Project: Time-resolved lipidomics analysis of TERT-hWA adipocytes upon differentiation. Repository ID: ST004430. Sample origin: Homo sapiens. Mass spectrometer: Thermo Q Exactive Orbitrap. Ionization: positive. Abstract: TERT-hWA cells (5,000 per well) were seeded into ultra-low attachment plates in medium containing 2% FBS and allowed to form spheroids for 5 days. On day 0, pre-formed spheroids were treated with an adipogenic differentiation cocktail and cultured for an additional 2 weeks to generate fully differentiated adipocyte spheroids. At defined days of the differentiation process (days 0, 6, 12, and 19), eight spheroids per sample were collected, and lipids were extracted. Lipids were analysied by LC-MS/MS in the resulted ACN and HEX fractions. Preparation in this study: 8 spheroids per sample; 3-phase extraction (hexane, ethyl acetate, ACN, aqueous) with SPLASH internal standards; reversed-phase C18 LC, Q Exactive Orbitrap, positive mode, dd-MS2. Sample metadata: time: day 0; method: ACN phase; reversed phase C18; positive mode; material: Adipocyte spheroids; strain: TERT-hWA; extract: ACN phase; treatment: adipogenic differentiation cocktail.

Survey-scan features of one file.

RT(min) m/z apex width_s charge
1.26 307.248 2.8e5 8 -
1.26 418.235 2.7e5 8 -
1.26 352.285 2.4e5 19 -
1.26 329.209 2.4e5 11 -
1.31 272.259 6.5e5 14 1
1.35 354.285 7.3e6 11 1
1.35 382.317 7.6e5 8 -
1.35 372.136 3.4e5 16 1
1.40 304.300 7.0e5 13 1
1.40 360.311 2.7e5 13 -
1.40 332.280 2.4e5 13 -
1.49 320.207 2.6e6 11 1
1.49 348.238 2.1e6 11 1
1.49 325.162 1.0e6 11 1
1.49 341.136 6.2e5 11 -
1.49 506.145 2.1e5 11 -
1.53 294.207 2.0e6 11 -
1.53 322.238 1.9e6 11 -
1.53 388.212 5.2e5 11 -
1.53 360.181 2.1e5 11 -
1.53 343.154 2.1e5 8 -
1.53 365.136 1.7e5 11 -
1.58 311.183 2.9e5 11 -
1.62 267.196 9.7e5 11 1
1.62 313.285 8.4e5 8 1
1.62 312.254 4.8e5 11 -
1.62 358.343 1.8e5 8 -
1.66 358.202 7.7e6 8 1
1.66 313.144 4.0e6 8 1
1.66 335.126 1.6e6 8 1
1.66 351.100 8.2e5 11 1
1.66 357.147 2.4e5 13 1
1.80 416.268 2.0e5 8 -
1.80 489.358 1.9e5 8 -
1.84 548.347 3.1e5 8 -
1.84 533.384 3.0e5 11 -
1.84 504.321 3.0e5 11 -
1.84 468.390 2.9e5 14 1
1.84 592.373 2.8e5 8 -
1.84 460.294 2.8e5 11 -
1.84 463.343 2.6e5 11 2
1.84 485.357 1.9e5 11 2
1.89 279.159 1.1e7 11 1
1.89 324.217 8.8e6 11 1
1.89 267.172 3.9e6 11 1
1.89 301.141 3.6e6 11 1
1.89 312.230 1.6e6 14 1
1.89 317.115 4.1e5 11 -
1.89 441.330 2.6e5 14 2
1.93 406.280 1.1e6 11 1
1.93 399.251 9.7e5 11 -
1.93 383.204 5.5e5 11 -
1.93 259.191 3.9e5 11 1
1.93 378.249 3.5e5 11 -
1.93 371.327 3.3e5 11 -
1.93 361.222 3.2e5 11 -
1.93 304.249 3.1e5 13 -
1.93 419.317 2.7e5 13 2
1.93 820.600 2.0e5 11 -
1.98 300.290 4.4e5 13 1
1.98 776.574 3.5e5 11 1
1.98 444.309 3.3e5 11 -
1.98 273.185 2.2e5 13 -
2.02 732.548 5.4e5 11 1
2.07 688.521 7.7e5 13 1
2.07 426.322 1.9e5 13 -
2.07 570.422 1.6e5 11 -
2.11 526.396 2.2e5 11 1
2.16 644.495 9.9e5 13 1
2.16 482.370 2.8e5 13 -
2.16 322.295 2.8e5 16 1
2.16 332.331 2.7e5 13 1
2.20 600.469 1.5e6 11 1
2.20 308.280 4.0e5 19 1
2.20 678.480 3.7e5 13 1
2.20 291.253 2.4e5 19 1
2.24 556.443 1.8e6 13 1
2.24 438.343 3.0e5 11 -
2.24 434.170 2.9e5 11 -
2.24 389.112 2.1e5 8 -
2.29 348.238 1.1e6 11 1
2.29 376.270 1.1e6 11 -
2.29 634.453 5.9e5 13 1
2.29 353.194 4.5e5 11 -
2.29 394.317 2.8e5 11 -
2.29 264.254 2.1e5 16 -
2.29 258.279 1.9e5 16 1
2.33 512.417 2.1e6 11 1
2.33 590.427 9.1e5 11 1
2.38 468.390 2.3e6 13 1
2.38 448.291 1.3e6 11 1
2.38 546.401 1.1e6 13 1
2.38 403.233 7.9e5 11 1
2.38 425.215 6.3e5 11 -
2.42 485.357 1.8e5 11 -
2.47 424.364 2.4e6 11 1
2.47 502.374 1.5e6 11 1
2.47 463.343 2.3e5 11 2
2.51 458.348 1.6e6 13 1
2.51 373.238 4.3e5 8 1
2.51 486.380 2.6e5 13 -
2.51 441.331 2.4e5 11 -
2.55 380.337 1.8e6 13 1
2.55 326.378 6.9e5 16 1
2.55 419.317 2.6e5 11 -
2.55 363.311 2.3e5 13 -
2.55 820.600 1.8e5 16 -
2.60 414.322 1.3e6 11 1
2.60 442.353 3.8e5 11 1
2.60 776.574 3.2e5 13 1
2.60 353.267 1.7e5 11 -
2.64 336.311 1.2e6 13 1
2.64 314.342 1.1e6 11 1
2.64 364.342 6.2e5 13 1
2.64 319.285 2.6e5 13 -
2.69 370.296 7.8e5 11 1
2.69 482.325 7.6e5 16 1
2.69 284.332 6.4e5 19 1
2.69 398.327 4.7e5 11 1
2.69 732.548 4.6e5 11 1
2.73 688.522 6.6e5 11 1
2.73 343.204 6.2e5 11 1
2.73 388.262 4.8e5 11 -
2.73 320.316 3.8e5 16 1
2.73 331.225 1.6e5 13 -
2.78 644.495 9.7e5 11 1
2.82 414.183 2.2e5 551 -
2.86 600.469 1.2e6 11 1
2.91 556.443 1.6e6 13 1
2.95 408.230 4.9e5 78 1
2.95 408.332 1.7e5 13 -
3.00 512.416 2.1e6 11 1
3.00 402.358 1.3e6 11 1
3.09 468.390 2.3e6 11 1
3.09 364.306 1.9e5 11 -
3.13 428.374 2.2e5 13 1
3.17 424.364 2.2e6 11 1
3.17 530.349 3.0e5 8 -
3.22 376.191 2.6e5 13 -
3.26 380.337 2.1e6 11 1
3.26 508.189 6.4e5 11 1
3.26 480.158 5.4e5 11 1
3.26 463.131 3.5e5 8 1
3.26 363.311 3.3e5 11 -
3.31 496.340 1.7e6 16 1
3.35 336.311 1.5e6 13 1
3.35 364.342 7.6e5 13 1
3.35 619.369 3.2e5 16 1
3.35 529.358 2.3e5 16 -
3.35 529.442 2.1e5 19 -
3.39 529.400 3.8e7 16 1
3.39 528.394 2.4e6 16 -
3.39 551.382 2.2e6 16 1
3.39 376.270 2.1e6 11 1
3.39 404.301 1.8e6 11 1
3.39 522.356 1.1e6 16 1
3.39 381.225 9.5e5 11 1
3.39 319.284 5.2e5 11 -
3.39 397.199 3.6e5 11 -
3.44 350.327 9.9e5 48 1
3.44 378.358 3.8e5 51 1
3.44 333.300 2.2e5 51 1
3.48 487.353 2.2e6 11 1
3.48 275.258 8.0e5 11 1
3.48 320.316 7.1e5 11 1
3.48 292.285 6.7e5 14 1
3.48 438.379 5.9e5 88 1
3.48 297.241 3.4e5 14 1
3.48 509.335 1.6e5 11 -
3.53 359.222 3.4e6 11 1
3.53 404.280 1.1e6 11 -
3.53 306.300 5.4e5 51 1
3.53 334.332 5.3e5 53 1
3.53 420.332 2.3e5 11 -
3.53 311.256 2.3e5 53 1
3.53 636.424 2.0e5 22 1
3.58 315.232 9.0e5 11 -
3.58 289.274 4.7e5 51 1
3.62 394.353 5.5e5 91 1
3.62 659.288 1.7e5 11 -
3.66 682.364 7.3e5 11 1
3.66 654.333 7.3e5 11 1
3.66 360.311 6.8e5 11 1
3.66 315.253 4.7e5 11 1
3.66 332.280 3.0e5 11 -
3.66 535.306 2.7e5 11 -
3.66 337.235 2.5e5 11 -
3.84 342.373 3.1e5 11 1
3.89 716.553 2.3e5 11 -
3.93 672.526 3.3e5 13 1
3.93 312.363 1.9e5 120 1
3.98 404.301 3.4e7 11 1
3.98 432.332 2.8e7 11 1
3.98 409.256 1.4e7 11 1
3.98 425.230 3.9e6 11 1
3.98 271.191 2.7e6 11 1
3.98 418.317 4.8e5 11 -
3.98 460.363 2.0e5 8 -
4.02 499.342 3.1e6 11 1
4.02 544.400 2.7e6 11 1
